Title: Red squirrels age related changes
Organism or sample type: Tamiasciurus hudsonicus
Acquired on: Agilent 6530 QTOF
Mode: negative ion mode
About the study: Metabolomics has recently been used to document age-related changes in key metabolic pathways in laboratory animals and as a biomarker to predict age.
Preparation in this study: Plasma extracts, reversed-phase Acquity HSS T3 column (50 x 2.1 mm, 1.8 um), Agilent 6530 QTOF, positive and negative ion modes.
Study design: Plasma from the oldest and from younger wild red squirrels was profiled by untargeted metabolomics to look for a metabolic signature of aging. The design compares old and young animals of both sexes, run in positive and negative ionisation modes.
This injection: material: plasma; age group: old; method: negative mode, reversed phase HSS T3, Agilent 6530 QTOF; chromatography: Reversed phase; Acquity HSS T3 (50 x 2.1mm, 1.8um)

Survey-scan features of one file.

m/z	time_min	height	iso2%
275.107	4.47	1.6e3	-
291.894	4.48	2.5e3	-
187.014	4.49	5.6e3	-
145.042	4.49	3.3e3	-
265.032	4.50	1.9e3	-
245.008	4.51	4.2e3	-
179.050	4.51	2.0e3	-
171.066	4.51	1.9e3	-
343.100	4.53	3.6e3	-
254.928	4.53	1.7e3	-
369.083	4.59	4.7e3	-
300.018	4.66	8.4e3	-
327.072	4.70	1.7e3	-
259.129	4.71	5.0e3	-
131.071	4.72	7.7e3	-
174.956	4.72	5.4e3	-
178.977	4.72	2.1e3	-
203.002	4.77	1.8e3	-
219.123	4.78	3.7e3	-
138.056	4.78	2.1e3	-
249.088	4.81	5.7e3	-
255.822	4.83	6.3e3	-
257.819	4.83	5.8e3	-
423.091	4.83	3.2e3	-
274.013	4.83	3.1e3	-
187.014	4.84	2.4e3	-
259.816	4.84	2.1e3	-
197.043	4.85	8.9e3	-
289.897	4.85	3.2e3	-
245.011	4.87	8.6e3	-
281.100	4.87	3.5e3	-
291.894	4.87	3.3e3	-
308.113	4.88	1.1e4	4
531.135	4.88	3.0e3	-
444.036	4.88	2.0e3	-
275.018	4.89	2.3e3	-
447.073	4.90	2.0e3	-
199.804	4.90	7.2e3	-
525.120	4.90	2.1e3	-
305.920	4.90	1.9e3	-
